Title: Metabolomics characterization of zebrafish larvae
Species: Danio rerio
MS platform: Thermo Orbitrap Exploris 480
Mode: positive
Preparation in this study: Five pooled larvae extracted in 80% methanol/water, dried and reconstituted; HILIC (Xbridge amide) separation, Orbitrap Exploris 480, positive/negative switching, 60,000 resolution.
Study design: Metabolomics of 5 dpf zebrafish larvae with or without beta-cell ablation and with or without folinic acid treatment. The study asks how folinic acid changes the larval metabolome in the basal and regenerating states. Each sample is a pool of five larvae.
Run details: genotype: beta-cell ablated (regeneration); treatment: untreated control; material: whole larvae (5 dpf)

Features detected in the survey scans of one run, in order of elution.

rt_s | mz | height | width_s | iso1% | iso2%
414 | 317.230 | 1.7e5 | 11 | - | -
414 | 199.144 | 1.2e5 | 5 | - | -
414 | 307.177 | 1.1e5 | 5 | - | -
414 | 477.238 | 9.8e4 | 4 | - | -
414 | 228.129 | 9.3e4 | 5 | - | -
414 | 306.081 | 7.4e5 | 6 | 12 | -
414 | 203.139 | 5.2e5 | 6 | 10 | -
414 | 224.092 | 2.3e5 | 6 | - | -
414 | 167.069 | 1.4e5 | 7 | - | -
414 | 322.055 | 1.3e5 | 3 | - | -
414 | 130.086 | 1.2e5 | 12 | - | -
414 | 132.113 | 1.0e5 | 12 | - | -
415 | 132.109 | 3.9e5 | 7 | - | -
415 | 175.071 | 1.5e5 | 4 | - | -
415 | 133.108 | 1.1e5 | 6 | - | -
415 | 334.128 | 8.9e4 | 7 | - | -
416 | 164.057 | 7.5e5 | 6 | - | -
416 | 177.078 | 6.9e5 | 6 | - | -
416 | 335.132 | 6.0e5 | 6 | - | -
416 | 110.071 | 4.0e5 | 2 | - | -
416 | 475.276 | 3.8e5 | 4 | 20 | -
416 | 199.180 | 3.2e5 | 397 | - | -
416 | 158.129 | 1.9e5 | 9 | - | -
416 | 224.125 | 1.7e5 | 3 | - | -
416 | 461.261 | 1.5e5 | 4 | - | -
416 | 498.243 | 1.4e5 | 7 | - | -
416 | 199.059 | 1.2e5 | 3 | - | -
416 | 120.066 | 1.1e5 | 5 | - | -
416 | 538.251 | 9.9e4 | 5 | - | -
416 | 353.119 | 8.9e4 | 3 | - | -
416 | 92.110 | 8.8e4 | 13 | - | -
416 | 176.074 | 8.3e4 | 5 | - | -
416 | 481.179 | 7.8e4 | 5 | - | -
416 | 371.083 | 7.8e4 | 7 | - | -
416 | 119.081 | 3.2e5 | 5 | - | -
416 | 385.183 | 2.1e5 | 5 | - | -
416 | 316.161 | 1.1e5 | 4 | - | -
417 | 256.141 | 2.5e5 | 3 | - | -
417 | 363.153 | 2.2e5 | 4 | - | -
417 | 183.062 | 2.2e5 | 32 | - | -
417 | 503.192 | 1.1e5 | 5 | - | -
417 | 94.045 | 1.1e5 | 8 | - | -
417 | 175.062 | 8.0e4 | 6 | - | -
418 | 431.250 | 7.6e5 | 6 | 22 | -
418 | 236.043 | 3.9e5 | 5 | - | -
418 | 395.167 | 1.9e5 | 3 | - | -
418 | 374.229 | 1.8e5 | 9 | - | -
418 | 158.012 | 1.7e5 | 51 | - | -
418 | 95.061 | 1.6e5 | 3 | - | -
418 | 276.071 | 5.5e5 | 8 | - | -
418 | 437.189 | 5.3e5 | 3 | 22 | -
418 | 280.078 | 3.3e5 | 4 | - | -
418 | 82.053 | 3.2e5 | 7 | - | -
418 | 216.080 | 3.0e5 | 4 | - | -
418 | 278.065 | 2.9e5 | 4 | - | -
418 | 417.135 | 2.9e5 | 3 | - | -
418 | 241.106 | 2.8e5 | 5 | - | -
418 | 194.067 | 2.7e5 | 7 | - | -
418 | 148.043 | 2.7e5 | 3 | - | -
418 | 244.093 | 2.1e5 | 6 | - | -
418 | 222.099 | 2.0e5 | 5 | - | -
418 | 296.056 | 1.9e5 | 3 | - | -
418 | 574.287 | 1.9e5 | 9 | - | -
418 | 260.076 | 1.8e5 | 7 | - | -
418 | 417.150 | 1.7e5 | 5 | - | -
418 | 202.072 | 9.7e4 | 13 | - | -
418 | 479.211 | 9.3e4 | 3 | - | -
418 | 102.037 | 8.8e4 | 3 | - | -
418 | 439.118 | 8.3e4 | 9 | - | -
419 | 140.002 | 4.6e5 | 51 | - | -
419 | 196.083 | 3.6e5 | 5 | - | -
419 | 501.193 | 2.7e5 | 4 | - | -
419 | 335.218 | 1.2e5 | 3 | - | -
419 | 378.136 | 9.0e4 | 4 | - | -
420 | 210.062 | 3.3e5 | 7 | - | -
420 | 208.047 | 4.2e5 | 6 | - | -
420 | 151.058 | 1.3e5 | 9 | - | -
420 | 79.029 | 8.1e4 | 7 | - | -
421 | 247.058 | 5.7e5 | 4 | - | -
421 | 142.035 | 2.1e5 | 37 | - | -
421 | 379.170 | 1.8e5 | 4 | - | -
422 | 233.186 | 4.8e5 | 4 | - | -
422 | 450.133 | 1.9e5 | 5 | - | -
422 | 407.118 | 1.8e5 | 5 | - | -
422 | 102.055 | 1.3e5 | 6 | - | -
422 | 242.186 | 1.1e5 | 4 | - | -
422 | 424.121 | 1.1e5 | 5 | - | -
422 | 169.093 | 8.5e4 | 6 | - | -
423 | 156.072 | 4.9e5 | 8 | - | -
423 | 162.076 | 3.5e5 | 7 | - | -
423 | 116.107 | 2.4e5 | 6 | - | -
423 | 287.061 | 2.2e5 | 7 | - | -
423 | 273.121 | 1.8e5 | 4 | - | -
423 | 249.181 | 1.7e5 | 3 | - | -
423 | 457.266 | 1.2e5 | 3 | - | -
423 | 337.148 | 9.9e4 | 4 | - | -
423 | 285.125 | 8.7e4 | 5 | - | -
423 | 306.049 | 7.9e4 | 13 | - | -
423 | 261.181 | 6.2e5 | 5 | 14 | -
423 | 156.042 | 5.2e5 | 6 | - | -
423 | 236.163 | 3.7e5 | 5 | - | -
423 | 414.140 | 1.3e5 | 6 | - | -
423 | 216.054 | 1.0e5 | 5 | - | -
424 | 149.060 | 3.1e5 | 5 | - | -
424 | 329.182 | 1.1e5 | 6 | - | -
424 | 166.054 | 1.1e5 | 10 | - | -
424 | 199.999 | 9.3e4 | 41 | - | -
424 | 346.055 | 8.3e4 | 9 | - | -
425 | 295.129 | 6.4e5 | 7 | - | -
425 | 153.055 | 2.4e5 | 7 | - | -
425 | 352.103 | 1.9e5 | 6 | - | -
425 | 417.150 | 1.3e5 | 3 | - | -
425 | 242.051 | 1.0e5 | 10 | - | -
425 | 110.071 | 6.3e5 | 7 | - | -
425 | 296.084 | 4.5e5 | 3 | - | -
425 | 264.072 | 2.8e5 | 6 | - | -
425 | 401.102 | 1.5e5 | 3 | - | -
425 | 401.130 | 1.1e5 | 3 | - | -
425 | 566.198 | 9.0e4 | 3 | - | -
426 | 198.097 | 7.3e5 | 4 | - | -
426 | 91.054 | 1.5e5 | 3 | - | -
426 | 565.202 | 1.3e5 | 3 | - | -
426 | 198.113 | 9.9e4 | 5 | - | -
426 | 95.060 | 9.0e4 | 3 | - | -
427 | 361.139 | 3.6e5 | 4 | - | -
427 | 512.308 | 2.1e5 | 10 | - | -
427 | 360.213 | 1.6e5 | 7 | - | -
427 | 286.107 | 1.0e5 | 9 | - | -
427 | 95.115 | 8.1e4 | 9 | - | -
427 | 840.189 | 7.8e5 | 5 | - | -
427 | 183.079 | 6.6e5 | 5 | - | -
427 | 192.109 | 4.6e5 | 6 | - | -
427 | 839.188 | 3.2e5 | 4 | - | -
427 | 223.108 | 2.5e5 | 5 | - | -
427 | 150.112 | 2.2e5 | 4 | - | -
427 | 82.053 | 2.0e5 | 12 | - | -
427 | 107.049 | 1.8e5 | 5 | - | -
427 | 206.081 | 1.8e5 | 7 | - | -
427 | 316.187 | 1.1e5 | 22 | - | -
427 | 202.073 | 8.0e4 | 11 | - | -
428 | 334.140 | 4.0e5 | 5 | - | -
428 | 773.077 | 2.8e5 | 3 | - | -
428 | 398.034 | 2.2e5 | 5 | - | -
428 | 300.108 | 2.1e5 | 9 | - | -
428 | 91.054 | 1.9e5 | 3 | - | -
428 | 217.118 | 1.8e5 | 3 | - | -
428 | 280.049 | 1.6e5 | 6 | - | -
428 | 345.043 | 1.4e5 | 3 | - | -
428 | 193.073 | 1.2e5 | 7 | - | -
428 | 413.998 | 1.1e5 | 3 | - | -
428 | 838.184 | 1.1e5 | 3 | - | -
428 | 90.091 | 1.1e5 | 17 | - | -
428 | 469.148 | 1.0e5 | 3 | - | -
428 | 246.206 | 9.7e4 | 4 | - | -
428 | 77.039 | 8.7e4 | 3 | - | -
428 | 257.056 | 7.7e4 | 7 | - | -
429 | 174.113 | 3.4e5 | 5 | - | -
429 | 523.048 | 1.9e5 | 4 | - | -
429 | 198.065 | 1.5e5 | 4 | - | -
429 | 329.065 | 1.2e5 | 4 | - | -
429 | 95.049 | 1.0e5 | 8 | - | -
429 | 201.123 | 9.0e4 | 9 | - | -
429 | 509.144 | 8.7e4 | 4 | - | -
429 | 141.066 | 6.1e5 | 10 | - | -
429 | 281.113 | 4.9e5 | 5 | 23 | -
429 | 260.161 | 4.1e5 | 8 | - | -
429 | 682.140 | 4.0e5 | 3 | 26 | -
429 | 387.036 | 2.7e5 | 3 | - | -
429 | 332.182 | 2.1e5 | 8 | - | -
429 | 205.071 | 1.8e5 | 13 | - | -
429 | 501.066 | 1.7e5 | 3 | - | -
429 | 253.118 | 1.2e5 | 7 | - | -
429 | 199.144 | 1.1e5 | 6 | - | -
429 | 388.034 | 1.1e5 | 3 | - | -
429 | 398.020 | 1.1e5 | 3 | - | -
429 | 99.092 | 1.1e5 | 7 | - | -
429 | 134.060 | 8.1e4 | 5 | - | -
430 | 158.154 | 7.8e5 | 5 | 15 | -
430 | 239.106 | 5.4e5 | 5 | - | -
430 | 148.004 | 3.8e5 | 5 | - | -
430 | 795.170 | 3.7e5 | 5 | - | -
430 | 127.021 | 2.0e5 | 3 | - | -
430 | 493.131 | 1.8e5 | 3 | - | -
430 | 562.251 | 1.7e5 | 3 | - | -
430 | 564.231 | 1.6e5 | 3 | - | -
430 | 376.051 | 1.6e5 | 3 | - | -
430 | 822.229 | 1.2e5 | 3 | - | -
430 | 794.166 | 1.1e5 | 5 | - | -
430 | 184.045 | 8.0e4 | 7 | - | -
431 | 249.115 | 6.7e5 | 4 | - | -
431 | 358.136 | 3.5e5 | 4 | - | -
431 | 205.120 | 2.9e5 | 5 | - | -
431 | 123.103 | 2.3e5 | 5 | - | -
431 | 552.106 | 2.3e5 | 3 | - | -
431 | 233.077 | 1.4e5 | 3 | - | -
431 | 74.024 | 1.3e5 | 5 | - | -
431 | 85.029 | 1.2e5 | 5 | - | -
431 | 488.272 | 1.1e5 | 5 | - | -
431 | 335.092 | 1.0e5 | 7 | - | -
431 | 798.171 | 8.9e4 | 3 | - | -
431 | 155.154 | 8.9e4 | 9 | - | -
431 | 102.091 | 8.8e4 | 15 | - | -
431 | 288.075 | 7.4e5 | 6 | - | -
431 | 378.133 | 5.0e5 | 5 | 20 | -
431 | 555.824 | 3.9e5 | 4 | 53 | -
431 | 176.055 | 2.8e5 | 4 | - | -
431 | 273.145 | 2.7e5 | 5 | - | -
431 | 122.093 | 2.6e5 | 5 | - | -
431 | 279.156 | 2.4e5 | 6 | - | -
431 | 76.088 | 2.0e5 | 5 | - | -
431 | 391.158 | 1.5e5 | 3 | - | -
431 | 302.211 | 1.3e5 | 8 | - | -
431 | 252.073 | 1.3e5 | 3 | - | -
431 | 259.093 | 8.4e4 | 3 | - | -
432 | 374.131 | 5.5e5 | 3 | - | -
432 | 233.150 | 5.2e5 | 5 | 12 | -
432 | 475.240 | 5.1e5 | 3 | 24 | -
432 | 118.082 | 3.7e5 | 3 | - | -
432 | 555.278 | 3.4e5 | 4 | - | -
432 | 384.115 | 3.4e5 | 3 | - | -
432 | 206.066 | 3.4e5 | 5 | - | -
432 | 319.100 | 3.2e5 | 4 | - | -
432 | 263.087 | 2.5e5 | 3 | - | -
432 | 301.090 | 2.3e5 | 3 | - | -
432 | 156.032 | 1.8e5 | 5 | - | -
432 | 327.130 | 1.5e5 | 3 | - | -
432 | 457.112 | 1.4e5 | 5 | - | -
432 | 377.242 | 1.3e5 | 7 | - | -
432 | 270.064 | 1.2e5 | 5 | - | -
432 | 304.010 | 1.1e5 | 7 | - | -
432 | 359.124 | 1.1e5 | 3 | - | -
432 | 304.114 | 1.1e5 | 3 | - | -
432 | 411.108 | 1.0e5 | 3 | - | -
432 | 478.157 | 1.0e5 | 3 | - | -
432 | 357.008 | 1.0e5 | 3 | - | -
433 | 311.124 | 7.1e5 | 4 | 14 | -
433 | 347.094 | 6.5e5 | 5 | - | -
433 | 364.129 | 6.5e5 | 3 | - | -
433 | 229.105 | 3.8e5 | 7 | - | -
433 | 788.367 | 3.5e5 | 4 | 40 | -
433 | 175.108 | 3.1e5 | 5 | - | -
433 | 318.166 | 3.0e5 | 5 | - | -
433 | 355.011 | 2.2e5 | 3 | - | -
433 | 302.121 | 2.0e5 | 3 | - | -
433 | 363.126 | 1.7e5 | 3 | - | -
433 | 178.059 | 1.7e5 | 5 | - | -
433 | 197.078 | 1.7e5 | 5 | - | -
433 | 346.198 | 1.6e5 | 9 | - | -
433 | 117.029 | 1.5e5 | 5 | - | -
433 | 530.246 | 1.5e5 | 3 | - | -
433 | 346.090 | 1.4e5 | 3 | - | -
433 | 367.128 | 1.3e5 | 3 | - | -
433 | 523.164 | 1.3e5 | 3 | - | -
433 | 360.126 | 1.2e5 | 3 | - | -
433 | 215.018 | 9.0e4 | 3 | - | -
433 | 501.229 | 8.6e4 | 3 | - | -
433 | 403.219 | 8.1e4 | 4 | - | -
433 | 196.047 | 8.1e4 | 5 | - | -
433 | 679.345 | 6.3e5 | 3 | - | -
433 | 458.225 | 5.2e5 | 4 | 21 | -
433 | 678.342 | 3.2e5 | 3 | - | -
433 | 378.205 | 3.2e5 | 4 | - | -
433 | 213.123 | 2.8e5 | 5 | - | -
433 | 802.383 | 2.7e5 | 3 | 58 | -
433 | 372.151 | 2.1e5 | 4 | - | -
433 | 473.224 | 1.9e5 | 5 | - | -
433 | 279.101 | 1.7e5 | 5 | - | -
433 | 548.817 | 1.1e5 | 4 | 63 | -
433 | 334.161 | 1.1e5 | 7 | - | -
433 | 401.061 | 1.0e5 | 3 | - | -
433 | 376.172 | 1.0e5 | 8 | - | -
433 | 377.143 | 9.3e4 | 6 | - | -
433 | 377.202 | 8.9e4 | 3 | - | -
433 | 184.125 | 7.7e4 | 6 | - | -
434 | 288.142 | 6.7e5 | 4 | - | -
434 | 310.113 | 5.0e5 | 4 | - | -
434 | 305.098 | 4.1e5 | 4 | - | -
434 | 556.261 | 3.9e5 | 4 | 24 | -
434 | 390.187 | 3.7e5 | 4 | - | -
434 | 461.224 | 3.6e5 | 4 | - | -
434 | 304.137 | 3.4e5 | 3 | - | -
434 | 274.176 | 3.2e5 | 4 | - | -
434 | 138.055 | 3.1e5 | 5 | - | -
434 | 292.125 | 3.0e5 | 3 | - | -
434 | 703.169 | 2.7e5 | 3 | - | -
434 | 587.267 | 2.7e5 | 3 | 33 | -
434 | 546.277 | 2.1e5 | 4 | 25 | -
434 | 344.182 | 1.8e5 | 19 | - | -
434 | 842.426 | 1.7e5 | 4 | - | -
434 | 604.283 | 1.3e5 | 3 | - | -
434 | 429.234 | 1.2e5 | 4 | - | -
434 | 287.138 | 1.2e5 | 3 | - | -
434 | 677.338 | 9.2e4 | 3 | - | -
434 | 702.165 | 9.1e4 | 3 | - | -
434 | 445.229 | 8.3e4 | 3 | - | -
435 | 358.197 | 4.1e5 | 5 | 15 | -
435 | 116.066 | 3.6e5 | 4 | - | -
435 | 551.245 | 3.2e5 | 4 | - | -
435 | 116.065 | 2.7e5 | 4 | - | -
435 | 190.107 | 2.5e5 | 4 | - | -
435 | 274.092 | 2.2e5 | 4 | - | -
435 | 361.082 | 1.9e5 | 5 | - | -
435 | 550.241 | 1.4e5 | 3 | - | -
435 | 725.168 | 1.3e5 | 3 | - | -
435 | 292.103 | 1.3e5 | 5 | - | -
435 | 375.115 | 1.2e5 | 3 | - | -
435 | 146.064 | 1.2e5 | 9 | - | -
435 | 290.124 | 1.1e5 | 7 | - | -
435 | 146.076 | 9.6e4 | 5 | - | -
435 | 210.062 | 9.0e4 | 3 | - | -
435 | 215.103 | 8.4e4 | 3 | - | -
435 | 590.267 | 7.9e4 | 4 | - | -
435 | 365.094 | 7.9e4 | 4 | - | -
435 | 114.091 | 7.7e4 | 9 | - | -
435 | 214.163 | 7.3e5 | 5 | - | -
435 | 186.076 | 6.7e5 | 4 | 9 | -
435 | 628.137 | 6.4e5 | 4 | - | -
435 | 625.116 | 4.1e5 | 4 | 22 | -
435 | 121.081 | 3.7e5 | 7 | - | -
435 | 362.193 | 3.5e5 | 5 | 13 | -
435 | 116.076 | 3.1e5 | 5 | - | -
435 | 383.122 | 2.4e5 | 4 | - | -
435 | 393.137 | 2.3e5 | 4 | - | -
435 | 336.135 | 2.3e5 | 4 | - | -
435 | 213.111 | 2.2e5 | 5 | - | -
435 | 343.198 | 2.1e5 | 5 | - | -
435 | 627.135 | 2.0e5 | 3 | - | -
435 | 723.152 | 2.0e5 | 3 | - | -
435 | 75.076 | 1.8e5 | 6 | - | -
435 | 195.100 | 1.7e5 | 4 | - | -
435 | 116.078 | 1.7e5 | 5 | - | -
435 | 398.142 | 1.4e5 | 5 | - | -
435 | 391.181 | 1.3e5 | 4 | - | -
435 | 630.071 | 1.3e5 | 4 | - | -
435 | 170.092 | 1.0e5 | 3 | - | -
435 | 213.160 | 1.0e5 | 5 | - | -
435 | 422.123 | 8.5e4 | 3 | - | -
435 | 144.066 | 8.5e4 | 4 | - | -
435 | 288.084 | 8.4e4 | 3 | - | -
436 | 173.021 | 7.0e5 | 4 | - | -
436 | 414.127 | 4.1e5 | 4 | - | -
436 | 98.984 | 3.7e5 | 5 | - | -
436 | 265.085 | 3.5e5 | 5 | - | -
436 | 130.086 | 3.2e5 | 6 | - | -
436 | 176.031 | 3.1e5 | 4 | - | -
436 | 453.235 | 2.9e5 | 3 | - | -
436 | 184.027 | 2.6e5 | 3 | - | -
436 | 499.282 | 2.5e5 | 5 | - | -
436 | 532.261 | 2.4e5 | 4 | - | -
436 | 394.140 | 2.1e5 | 4 | - | -
436 | 245.113 | 2.1e5 | 5 | - | -
436 | 134.118 | 1.8e5 | 6 | - | -
436 | 432.085 | 1.7e5 | 4 | - | -
436 | 297.108 | 1.6e5 | 5 | - | -
436 | 415.058 | 1.4e5 | 7 | - | -
436 | 302.171 | 1.2e5 | 5 | - | -
436 | 168.065 | 1.0e5 | 3 | - | -
436 | 191.042 | 1.0e5 | 3 | - | -
436 | 234.108 | 8.8e4 | 3 | - | -
437 | 261.091 | 7.1e5 | 4 | - | -
437 | 324.059 | 5.7e5 | 3 | - | -
437 | 276.144 | 5.7e5 | 4 | 16 | -
437 | 615.155 | 5.2e5 | 4 | 25 | -
437 | 379.181 | 4.6e5 | 5 | - | -
437 | 174.015 | 3.3e5 | 3 | - | -
437 | 89.054 | 2.5e5 | 2 | - | -
437 | 204.098 | 2.2e5 | 4 | - | -
437 | 176.114 | 2.1e5 | 4 | - | -
437 | 227.103 | 1.9e5 | 5 | - | -
437 | 146.027 | 1.4e5 | 5 | - | -
437 | 191.103 | 1.3e5 | 3 | - | -
437 | 427.060 | 1.2e5 | 6 | - | -
437 | 471.149 | 1.0e5 | 3 | - | -
437 | 542.813 | 9.2e4 | 3 | - | -
437 | 203.103 | 9.1e4 | 9 | - | -
437 | 375.188 | 4.8e5 | 4 | 17 | -
437 | 227.167 | 4.3e5 | 5 | - | -
437 | 248.113 | 2.8e5 | 5 | - | -
437 | 176.092 | 2.7e5 | 4 | - | -
437 | 284.080 | 2.5e5 | 5 | - | -
437 | 262.086 | 2.3e5 | 3 | - | -
437 | 335.064 | 2.2e5 | 4 | - | -
437 | 303.159 | 2.2e5 | 3 | - | -
437 | 174.149 | 2.2e5 | 7 | - | -
437 | 272.160 | 1.9e5 | 7 | - | -
437 | 414.235 | 1.9e5 | 4 | - | -
437 | 325.043 | 1.5e5 | 4 | - | -
437 | 378.177 | 1.4e5 | 4 | - | -
437 | 231.098 | 9.5e4 | 5 | - | -
437 | 226.164 | 9.3e4 | 3 | - | -
437 | 218.139 | 8.3e4 | 3 | - | -
437 | 164.074 | 8.2e4 | 5 | - | -
437 | 127.050 | 8.1e4 | 3 | - | -
438 | 246.145 | 7.7e5 | 5 | - | -
438 | 326.208 | 6.7e5 | 6 | - | -
438 | 186.059 | 5.4e5 | 4 | - | -
438 | 343.098 | 5.1e5 | 5 | - | -
438 | 363.076 | 4.5e5 | 5 | - | -
438 | 212.114 | 4.2e5 | 5 | - | -
438 | 689.299 | 3.8e5 | 3 | 28 | -
